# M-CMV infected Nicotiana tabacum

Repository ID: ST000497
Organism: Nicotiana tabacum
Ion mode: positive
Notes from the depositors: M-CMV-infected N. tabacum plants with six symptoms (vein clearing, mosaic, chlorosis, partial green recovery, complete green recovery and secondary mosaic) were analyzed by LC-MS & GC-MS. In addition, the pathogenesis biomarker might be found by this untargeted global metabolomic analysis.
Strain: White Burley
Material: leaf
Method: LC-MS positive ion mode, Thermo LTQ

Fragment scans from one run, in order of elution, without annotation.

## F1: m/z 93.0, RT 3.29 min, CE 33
{64.0, 0.57; 72.9, 0.90; 92.9, 100.00}

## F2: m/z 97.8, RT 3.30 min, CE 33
{68.9, 1.49; 97.9, 100.00}

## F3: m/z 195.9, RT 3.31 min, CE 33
{163.1, 11.62; 163.9, 100.00; 177.1, 4.33; 178.1, 3.53; 181.6, 5.22}

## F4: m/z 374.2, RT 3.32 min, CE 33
{127.0, 26.25; 195.0, 8.04; 199.0, 7.84; 217.1, 17.21; 231.2, 12.84; 249.1, 12.99; 303.0, 10.86; 320.4, 9.52; 321.1, 39.21; 339.0, 100.00}

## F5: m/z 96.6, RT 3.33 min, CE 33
{95.9, 100.00; 97.0, 91.55}

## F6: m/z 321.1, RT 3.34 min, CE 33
{182.0, 100.00; 302.8, 28.42}

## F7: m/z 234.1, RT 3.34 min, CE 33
{217.0, 100.00}

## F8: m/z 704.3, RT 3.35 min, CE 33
{524.3, 43.82; 542.1, 7.88; 654.4, 4.71; 686.3, 100.00}

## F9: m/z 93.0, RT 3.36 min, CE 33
{60.9, 1.43; 74.0, 0.55; 75.0, 1.62; 93.0, 100.00}

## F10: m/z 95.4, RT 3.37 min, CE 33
{94.0, 20.62; 94.9, 100.00; 95.9, 96.78}

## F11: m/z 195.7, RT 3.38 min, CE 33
{163.1, 17.09; 164.0, 100.00; 177.0, 5.00; 178.0, 5.28; 181.8, 4.75}

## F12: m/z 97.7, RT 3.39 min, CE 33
{54.9, 2.13; 68.9, 2.10; 69.9, 1.05; 97.8, 100.00}

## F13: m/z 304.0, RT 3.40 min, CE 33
{199.1, 22.56; 285.3, 3.30; 286.3, 15.43; 286.9, 100.00}

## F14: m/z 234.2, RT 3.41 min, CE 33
{217.0, 100.00}

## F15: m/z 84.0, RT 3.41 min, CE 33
{83.1, 5.54; 83.9, 100.00}

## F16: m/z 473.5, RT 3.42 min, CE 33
{163.0, 100.00; 164.0, 8.76; 375.3, 5.02}

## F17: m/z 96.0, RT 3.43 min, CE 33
{94.9, 69.68; 95.8, 100.00}

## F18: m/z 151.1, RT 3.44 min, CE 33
{122.0, 3.49; 122.9, 100.00; 123.9, 13.46; 151.0, 21.17}

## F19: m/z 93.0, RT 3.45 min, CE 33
{60.9, 2.38; 74.0, 0.90; 74.9, 1.91; 92.9, 100.00}

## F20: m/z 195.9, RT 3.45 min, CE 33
{162.9, 10.39; 163.9, 100.00; 177.2, 4.17; 178.1, 4.31; 181.8, 4.49}

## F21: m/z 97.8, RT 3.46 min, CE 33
{54.9, 2.22; 69.0, 1.56; 97.9, 100.00}

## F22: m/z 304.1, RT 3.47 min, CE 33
{199.1, 19.84; 285.3, 6.77; 286.2, 9.86; 286.8, 100.00}

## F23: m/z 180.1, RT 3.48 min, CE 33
{132.3, 12.85; 133.0, 49.12; 134.0, 53.37; 135.1, 9.74; 146.9, 3.36; 148.0, 6.21; 151.1, 6.24; 160.9, 10.07; 162.1, 18.85; 163.1, 100.00}

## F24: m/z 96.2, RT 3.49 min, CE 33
{94.9, 60.30; 95.9, 100.00}

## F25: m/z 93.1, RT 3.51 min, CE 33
{60.9, 1.01; 74.9, 0.26; 93.1, 100.00}

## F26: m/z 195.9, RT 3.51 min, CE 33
{163.2, 17.03; 163.9, 100.00; 177.1, 3.46; 178.1, 3.56; 181.9, 3.33}

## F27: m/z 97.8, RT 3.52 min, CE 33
{54.9, 1.30; 69.0, 1.93; 98.0, 100.00}

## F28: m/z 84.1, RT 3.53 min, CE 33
{83.2, 4.95; 84.0, 100.00}

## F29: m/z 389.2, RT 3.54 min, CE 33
{312.7, 10.00; 313.4, 100.00; 314.3, 21.44; 325.3, 42.11; 326.2, 20.02; 343.4, 14.14; 344.3, 9.52; 370.7, 6.72; 371.4, 74.51; 372.4, 35.03}

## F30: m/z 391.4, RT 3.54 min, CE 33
{313.3, 44.38; 314.2, 69.04; 315.3, 15.56; 325.5, 10.05; 326.3, 41.09; 327.4, 10.10; 344.2, 16.04; 345.3, 5.00; 372.2, 100.00; 373.3, 25.81}

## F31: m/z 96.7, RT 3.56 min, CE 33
{95.8, 100.00; 96.9, 90.23}

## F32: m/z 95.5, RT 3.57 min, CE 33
{94.9, 100.00; 96.0, 80.13}

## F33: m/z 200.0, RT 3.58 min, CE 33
{182.0, 100.00}

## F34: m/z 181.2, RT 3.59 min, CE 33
{132.9, 50.54; 133.9, 100.00; 135.0, 34.08; 136.1, 3.01; 161.9, 3.14}

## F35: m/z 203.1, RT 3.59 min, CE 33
{158.1, 3.25; 159.1, 100.00; 160.0, 9.66; 184.5, 11.11; 185.2, 17.36}

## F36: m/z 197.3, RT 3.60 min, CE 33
{99.8, 15.28; 163.2, 47.97; 164.1, 80.62; 165.2, 65.28; 166.2, 27.56; 168.2, 16.98; 178.1, 21.41; 179.1, 46.48; 180.1, 45.24; 181.0, 100.00}

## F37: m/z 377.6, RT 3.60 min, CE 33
{226.2, 32.71; 313.2, 22.16; 332.2, 18.23; 333.3, 76.03; 334.4, 21.83; 343.3, 19.84; 344.3, 17.83; 358.4, 67.24; 359.3, 100.00; 360.2, 44.19}

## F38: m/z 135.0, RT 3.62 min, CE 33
{89.0, 4.32; 135.0, 100.00}

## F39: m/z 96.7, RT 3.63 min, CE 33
{95.9, 88.38; 97.0, 100.00}

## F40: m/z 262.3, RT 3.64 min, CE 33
{200.2, 100.00; 201.2, 12.05; 244.3, 10.91}

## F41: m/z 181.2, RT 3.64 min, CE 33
{132.2, 4.89; 132.9, 56.59; 133.9, 100.00; 135.0, 26.27; 163.1, 3.78}

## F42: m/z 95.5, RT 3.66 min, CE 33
{94.8, 93.60; 95.9, 100.00}

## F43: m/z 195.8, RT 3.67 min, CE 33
{133.9, 3.53; 163.1, 45.58; 164.0, 100.00; 177.0, 6.69; 178.0, 8.92; 178.9, 3.13; 181.7, 5.76}

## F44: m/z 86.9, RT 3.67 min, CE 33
{85.9, 74.46; 86.9, 100.00}

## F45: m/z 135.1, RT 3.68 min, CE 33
{88.9, 31.54; 107.0, 1.01; 135.1, 100.00}

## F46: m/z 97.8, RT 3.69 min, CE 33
{54.8, 1.61; 69.0, 2.41; 94.9, 0.89; 97.9, 100.00}

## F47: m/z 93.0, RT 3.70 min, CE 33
{75.0, 1.24; 93.0, 100.00}

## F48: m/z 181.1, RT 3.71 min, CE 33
{132.1, 5.47; 133.1, 62.94; 134.0, 100.00; 135.0, 20.81; 161.9, 4.54; 163.0, 12.62}

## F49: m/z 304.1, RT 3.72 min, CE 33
{199.1, 17.31; 200.2, 27.93; 218.2, 5.55; 285.1, 4.24; 286.8, 100.00}

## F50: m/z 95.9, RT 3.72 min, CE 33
{62.9, 0.05; 67.9, 0.05; 78.0, 0.05; 95.8, 100.00}

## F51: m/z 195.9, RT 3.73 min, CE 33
{163.0, 19.18; 163.9, 100.00; 177.2, 4.90; 178.1, 4.78; 181.6, 5.51}

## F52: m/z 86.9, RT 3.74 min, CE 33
{69.1, 0.77; 86.9, 100.00}

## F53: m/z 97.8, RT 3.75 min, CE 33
{54.8, 1.41; 69.0, 2.76; 70.0, 1.39; 78.9, 0.95; 94.9, 0.69; 97.9, 100.00}

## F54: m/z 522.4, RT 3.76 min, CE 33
{192.2, 20.96; 193.1, 7.10; 227.2, 7.49; 328.7, 35.69; 329.3, 100.00; 330.2, 26.71; 331.2, 7.64; 503.4, 21.42; 504.4, 59.28; 505.4, 34.18}

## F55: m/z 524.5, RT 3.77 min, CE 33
{192.1, 9.15; 193.2, 13.13; 329.3, 100.00; 330.3, 71.68; 331.3, 18.24; 332.3, 6.73; 504.4, 33.30; 505.5, 67.04; 506.5, 25.93; 507.5, 5.48}

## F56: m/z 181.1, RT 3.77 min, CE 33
{132.0, 4.76; 133.0, 62.35; 134.0, 100.00; 135.0, 21.59; 161.9, 4.63; 162.9, 16.15}

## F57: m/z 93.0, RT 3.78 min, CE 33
{61.0, 2.99; 92.9, 100.00}

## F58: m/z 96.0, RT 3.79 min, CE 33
{94.9, 55.42; 95.9, 100.00}

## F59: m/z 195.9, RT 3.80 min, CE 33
{163.0, 25.81; 163.8, 100.00; 177.1, 3.86; 178.0, 5.58; 181.9, 4.25}

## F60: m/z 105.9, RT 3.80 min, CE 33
{59.9, 2.61; 72.9, 2.03; 76.9, 0.80; 86.9, 2.17; 87.9, 5.31; 89.0, 1.78; 105.9, 100.00}

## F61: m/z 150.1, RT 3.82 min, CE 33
{122.0, 4.89; 123.0, 14.01; 129.9, 3.08; 130.9, 18.81; 132.0, 24.55; 133.1, 4.85; 148.1, 2.29; 150.1, 100.00}

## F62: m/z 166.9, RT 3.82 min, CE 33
{120.0, 20.83; 121.0, 13.48; 123.0, 4.07; 134.7, 91.11; 138.1, 7.87; 139.0, 5.01; 147.9, 10.22; 148.9, 27.15; 150.0, 100.00; 152.7, 10.52}

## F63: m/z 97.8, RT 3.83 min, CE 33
{54.9, 1.45; 68.9, 2.10; 79.1, 0.83; 97.8, 100.00}

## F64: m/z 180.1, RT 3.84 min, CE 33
{132.1, 4.38; 133.0, 15.52; 134.0, 19.12; 135.0, 3.59; 163.0, 100.00}

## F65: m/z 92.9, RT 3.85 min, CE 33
{61.0, 0.76; 61.9, 0.93; 73.0, 2.03; 74.0, 0.72; 93.0, 100.00}

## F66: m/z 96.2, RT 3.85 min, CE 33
{94.9, 34.72; 95.8, 100.00}

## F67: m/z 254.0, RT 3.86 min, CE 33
{149.0, 4.02; 237.0, 100.00}

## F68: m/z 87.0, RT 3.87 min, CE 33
{57.9, 0.04; 58.9, 0.12; 68.9, 0.71; 70.0, 0.33; 86.8, 100.00}

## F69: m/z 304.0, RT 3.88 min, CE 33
{199.1, 19.84; 285.2, 4.03; 286.8, 100.00}

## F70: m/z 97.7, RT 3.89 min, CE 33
{54.9, 1.73; 68.9, 3.50; 97.9, 100.00}

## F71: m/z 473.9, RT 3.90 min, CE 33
{279.2, 33.79; 280.3, 66.16; 393.3, 60.16; 412.4, 100.00; 413.4, 83.79; 454.6, 39.67; 455.5, 37.08; 456.3, 32.62; 457.3, 91.75; 458.3, 45.95}

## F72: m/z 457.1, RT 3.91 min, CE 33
{133.1, 6.61; 191.2, 48.32; 209.1, 34.25; 403.2, 6.25; 421.1, 28.61; 439.2, 100.00}

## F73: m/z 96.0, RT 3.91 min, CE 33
{94.9, 51.90; 95.9, 100.00}

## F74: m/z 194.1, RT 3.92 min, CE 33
{165.1, 5.63; 166.0, 100.00; 167.0, 11.92}

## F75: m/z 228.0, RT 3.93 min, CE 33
{211.0, 100.00}

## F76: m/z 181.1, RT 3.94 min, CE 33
{132.1, 4.96; 133.1, 56.01; 134.0, 100.00; 135.0, 25.22; 148.9, 3.93; 161.9, 4.13; 163.0, 18.63; 164.1, 3.03}

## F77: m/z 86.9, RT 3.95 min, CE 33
{69.0, 0.56; 86.8, 100.00}

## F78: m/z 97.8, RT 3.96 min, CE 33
{55.0, 2.22; 68.9, 3.21; 97.9, 100.00}

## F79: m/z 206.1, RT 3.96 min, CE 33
{170.1, 4.44; 187.0, 12.60; 188.9, 100.00}

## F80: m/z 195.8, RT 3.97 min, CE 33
{150.0, 100.00; 163.2, 28.54; 164.0, 78.76; 177.0, 4.12; 178.0, 5.23; 181.8, 4.66}

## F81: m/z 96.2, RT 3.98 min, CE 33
{94.9, 55.18; 95.9, 100.00}

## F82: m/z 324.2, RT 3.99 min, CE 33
{171.8, 6.71; 190.0, 50.68; 191.2, 12.15; 294.2, 100.00; 295.2, 28.88}

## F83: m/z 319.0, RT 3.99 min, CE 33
{150.7, 15.08; 256.2, 13.44; 283.2, 24.80; 286.1, 16.46; 287.1, 16.64; 288.4, 11.19; 291.3, 16.47; 300.4, 88.33; 301.4, 100.00; 302.4, 13.76}

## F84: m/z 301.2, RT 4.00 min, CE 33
{133.0, 82.67; 134.0, 100.00; 270.4, 3.36; 271.3, 10.36}

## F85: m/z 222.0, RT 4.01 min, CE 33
{175.2, 32.59; 178.1, 23.54; 189.1, 26.37; 190.1, 35.33; 193.2, 27.81; 194.1, 23.16; 203.2, 100.00; 204.3, 69.87; 205.3, 39.77; 206.6, 25.32}

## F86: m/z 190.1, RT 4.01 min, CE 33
{155.1, 4.93; 173.0, 100.00}

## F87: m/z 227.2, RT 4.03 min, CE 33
{180.1, 22.05; 195.1, 100.00; 196.1, 3.66; 209.0, 74.17; 210.0, 3.81}

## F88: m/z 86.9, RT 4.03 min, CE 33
{85.9, 77.00; 86.9, 100.00}

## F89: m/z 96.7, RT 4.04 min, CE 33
{68.9, 1.13; 96.9, 100.00}

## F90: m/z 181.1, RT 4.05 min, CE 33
{132.2, 6.98; 133.0, 57.47; 134.0, 100.00; 135.0, 24.76; 148.9, 4.15; 162.2, 5.51; 163.0, 20.62}

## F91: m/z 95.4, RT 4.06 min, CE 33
{93.9, 15.09; 95.0, 100.00}

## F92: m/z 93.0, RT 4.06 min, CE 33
{60.9, 2.25; 92.9, 100.00}

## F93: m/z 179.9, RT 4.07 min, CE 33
{132.0, 30.18; 133.0, 100.00; 133.9, 37.08; 135.0, 3.59; 147.0, 4.62; 148.0, 7.57; 151.0, 11.05; 161.0, 8.29; 162.0, 12.00; 163.0, 90.43}

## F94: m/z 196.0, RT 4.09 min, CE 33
{134.0, 4.37; 163.0, 20.54; 163.9, 100.00; 177.1, 3.40; 178.1, 4.87; 181.8, 3.59}

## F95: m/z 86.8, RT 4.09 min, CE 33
{86.0, 80.71; 86.8, 100.00}

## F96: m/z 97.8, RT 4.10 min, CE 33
{54.9, 2.12; 68.9, 2.79; 98.0, 100.00}

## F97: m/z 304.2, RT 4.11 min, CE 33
{199.0, 16.02; 285.8, 6.74; 286.8, 100.00}

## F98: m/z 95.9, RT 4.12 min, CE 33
{94.9, 54.39; 95.9, 100.00}

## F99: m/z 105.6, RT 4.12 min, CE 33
{59.9, 1.85; 60.9, 4.11; 72.9, 2.33; 76.9, 1.92; 86.8, 27.18; 87.9, 5.86; 89.0, 2.07; 105.8, 100.00}

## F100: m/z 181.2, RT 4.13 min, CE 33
{132.1, 5.44; 133.1, 66.41; 134.0, 100.00; 134.9, 25.34; 149.0, 4.60; 162.1, 6.48; 163.1, 63.96; 164.1, 3.33}
